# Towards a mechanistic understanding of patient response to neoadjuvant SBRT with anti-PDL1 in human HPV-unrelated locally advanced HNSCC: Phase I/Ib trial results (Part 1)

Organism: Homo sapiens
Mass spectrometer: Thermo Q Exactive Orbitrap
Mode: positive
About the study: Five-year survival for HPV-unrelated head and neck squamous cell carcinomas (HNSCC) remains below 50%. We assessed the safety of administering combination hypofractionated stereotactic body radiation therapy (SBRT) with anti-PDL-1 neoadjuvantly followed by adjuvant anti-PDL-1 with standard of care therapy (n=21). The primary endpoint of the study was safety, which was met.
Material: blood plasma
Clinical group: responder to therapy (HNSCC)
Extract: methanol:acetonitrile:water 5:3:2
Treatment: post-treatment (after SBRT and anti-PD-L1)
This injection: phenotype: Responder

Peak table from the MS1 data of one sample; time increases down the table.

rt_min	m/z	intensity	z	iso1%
2.16	398.326	1.9e4	-	-
2.16	258.279	1.0e4	-	-
2.17	82.639	1.1e4	-	-
2.17	864.493	9.8e3	-	-
2.17	869.449	9.1e3	-	-
2.17	81.071	4.8e3	-	-
2.18	256.300	1.3e5	1	20
2.18	418.243	2.3e4	-	-
2.18	302.232	1.1e4	-	-
2.18	401.217	9.3e3	-	-
2.18	149.060	9.1e3	-	-
2.18	285.206	8.5e3	-	-
2.18	307.188	7.1e3	-	-
2.20	279.206	1.7e4	-	-
2.20	296.295	7.8e3	-	-
2.20	170.096	7.6e3	-	-
2.20	248.059	6.1e3	-	-
2.20	144.138	5.1e3	-	-
2.21	424.341	1.1e5	1	27
2.21	195.101	1.2e4	-	-
2.21	199.169	1.0e4	-	-
2.21	299.140	8.4e3	-	-
2.22	357.278	1.8e4	-	-
2.22	298.347	1.4e4	-	-
2.22	112.896	1.0e4	-	-
2.22	100.113	5.4e3	-	-
2.23	281.165	4.1e4	1	17
2.23	604.332	5.7e4	1	32
2.23	609.287	2.6e4	-	-
2.23	83.081	1.7e4	-	-
2.23	141.102	7.2e3	-	-
2.23	198.185	6.1e3	-	-
2.23	820.523	5.3e3	-	-
2.24	207.033	6.9e3	-	-
2.24	134.045	6.1e3	-	-
2.24	154.050	4.8e3	-	-
2.25	89.060	8.1e3	-	-
2.25	69.071	7.6e3	-	-
2.25	186.185	7.4e3	-	-
2.25	124.076	7.2e3	-	-
2.25	227.200	5.4e3	-	-
2.26	451.230	2.2e5	1	25
2.26	429.248	1.5e5	1	20
2.26	474.306	1.1e5	-	-
2.26	467.204	3.2e4	-	-
2.26	140.011	6.5e3	-	-
2.27	114.063	5.6e3	-	-
2.28	267.172	3.6e4	-	-
2.28	127.112	6.3e3	-	-
2.28	125.071	9.0e4	-	-
2.28	225.060	3.9e4	-	-
2.28	115.070	6.8e3	-	-
2.28	111.044	5.9e3	-	-
2.29	235.169	1.3e4	-	-
2.29	356.070	1.0e4	-	-
2.29	669.176	9.6e3	-	-
2.29	156.102	9.1e3	-	-
2.29	137.065	8.9e3	-	-
2.29	162.066	7.4e3	-	-
2.29	144.138	6.6e3	-	-
2.29	110.084	6.5e3	-	-
2.29	159.084	5.9e3	-	-
2.30	332.331	4.7e4	1	19
2.30	83.041	1.9e4	-	-
2.30	402.358	1.6e4	-	-
2.30	85.068	1.6e4	-	-
2.30	73.049	8.1e3	-	-
2.30	315.093	7.1e3	-	-
2.30	174.128	7.0e3	-	-
2.31	136.076	1.4e4	-	-
2.31	114.068	1.1e4	-	-
2.31	122.084	7.1e3	-	-
2.31	80.038	8.6e3	-	-
2.32	101.037	6.7e3	-	-
2.32	793.557	5.6e3	-	-
2.33	632.363	2.6e5	1	35
2.33	637.319	1.9e5	1	36
2.33	400.342	1.1e5	1	29
2.33	660.394	4.2e4	-	-
2.33	653.293	3.5e4	-	-
2.33	219.174	3.4e4	-	-
2.33	253.227	3.1e4	-	-
2.33	399.250	3.0e4	-	-
2.33	615.337	1.9e4	-	-
2.33	366.373	1.8e4	-	-
2.33	795.572	1.5e4	-	-
2.33	764.521	1.2e4	-	-
2.33	120.056	6.5e4	-	-
2.33	340.357	1.5e4	-	-
2.33	135.003	1.3e4	-	-
2.33	794.565	1.3e4	-	-
2.33	168.065	1.2e4	-	-
2.33	132.066	9.2e3	-	-
2.33	103.087	8.2e3	-	-
2.33	86.084	7.3e3	-	-
2.34	426.357	1.4e5	1	28
2.34	279.159	7.6e4	1	18
2.34	146.117	4.9e4	-	-
2.34	205.086	1.8e4	-	-
2.34	272.258	1.7e4	-	-
2.34	190.050	1.4e4	-	-
2.34	189.113	7.3e3	-	-
2.35	149.023	7.3e4	-	-
2.35	301.141	2.3e4	-	-
2.35	67.030	9.5e3	-	-
2.35	206.058	7.7e3	-	-
2.36	390.112	1.3e4	-	-
2.36	66.035	8.6e3	-	-
2.36	182.081	7.1e3	-	-
2.36	612.166	6.6e3	-	-
2.37	150.066	7.3e4	-	-
2.37	100.113	9.0e3	-	-
2.37	151.087	6.7e3	-	-
2.37	326.378	2.5e4	-	-
2.37	82.639	2.1e4	-	-
2.37	83.486	2.1e4	-	-
2.37	136.076	1.6e4	-	-
2.37	299.061	1.1e4	-	-
2.37	269.107	1.0e4	-	-
2.37	232.119	9.4e3	-	-
2.37	391.284	8.6e3	-	-
2.37	120.081	8.2e3	-	-
2.37	171.138	8.1e3	-	-
2.38	83.081	2.5e4	-	-
2.38	160.097	7.5e3	-	-
2.38	227.104	6.8e3	-	-
2.39	284.331	2.0e4	-	-
2.39	234.098	6.7e3	-	-
2.39	180.113	6.3e3	-	-
2.39	115.070	8.2e3	-	-
2.40	85.068	2.0e4	-	-
2.40	798.538	1.3e4	-	-
2.40	142.123	7.5e3	-	-
2.41	665.350	1.2e5	1	34
2.41	660.394	1.1e5	-	-
2.41	128.045	1.6e4	-	-
2.41	166.086	1.2e4	-	-
2.41	156.102	1.1e4	-	-
2.41	124.076	1.0e4	-	-
2.41	170.096	8.0e3	-	-
2.41	298.082	2.3e4	-	-
2.41	239.133	2.1e4	-	-
2.41	156.065	1.4e4	-	-
2.41	228.232	1.2e4	-	-
2.41	192.088	1.2e4	-	-
2.41	669.175	1.1e4	-	-
2.41	72.058	8.8e3	-	-
2.41	196.091	8.2e3	-	-
2.41	178.081	8.1e3	-	-
2.41	154.093	7.9e3	-	-
2.41	181.026	7.2e3	-	-
2.41	181.085	7.0e3	-	-
2.42	224.067	1.5e4	-	-
2.42	142.050	1.2e4	-	-
2.42	140.036	8.8e3	-	-
2.42	179.056	7.9e3	-	-
2.43	661.398	4.3e4	1	22
2.43	118.064	1.4e4	-	-
2.43	207.033	1.4e4	-	-
2.43	248.059	1.1e4	-	-
2.43	146.117	3.6e4	-	-
2.43	570.420	3.4e4	-	-
2.43	526.395	2.6e4	-	-
2.43	122.097	2.3e4	-	-
2.43	797.584	1.8e4	-	-
2.43	828.549	1.6e4	-	-
2.43	240.232	1.5e4	-	-
2.43	794.565	1.1e4	-	-
2.43	771.571	1.0e4	-	-
2.43	744.552	9.6e3	-	-
2.43	192.124	8.6e3	-	-
2.43	783.067	7.3e3	-	-
2.44	104.107	1.8e5	-	-
2.44	108.056	1.1e5	1	8
2.44	374.098	1.5e4	-	-
2.44	538.149	1.3e4	-	-
2.44	123.069	1.0e4	-	-
2.44	219.123	9.5e3	-	-
2.44	219.107	9.4e3	-	-
2.44	86.084	9.0e3	-	-
2.44	811.597	9.0e3	-	-
2.44	152.045	7.8e3	-	-
2.45	238.130	1.5e5	-	-
2.45	264.090	2.9e4	-	-
2.45	307.274	2.5e4	-	-
2.45	136.076	1.5e4	-	-
2.45	241.074	1.4e4	-	-
2.45	121.059	1.1e4	-	-
2.45	171.138	8.8e3	-	-
2.45	180.065	8.5e3	-	-
2.45	102.068	7.6e3	-	-
2.45	139.158	1.4e4	-	-
2.45	141.015	1.3e4	-	-
2.45	256.263	1.0e4	-	-
2.45	216.088	8.2e3	-	-
2.45	102.044	7.9e3	-	-
2.46	172.169	7.7e3	-	-
2.46	89.060	7.7e3	-	-
2.47	83.041	1.4e4	-	-
2.47	257.114	1.0e4	-	-
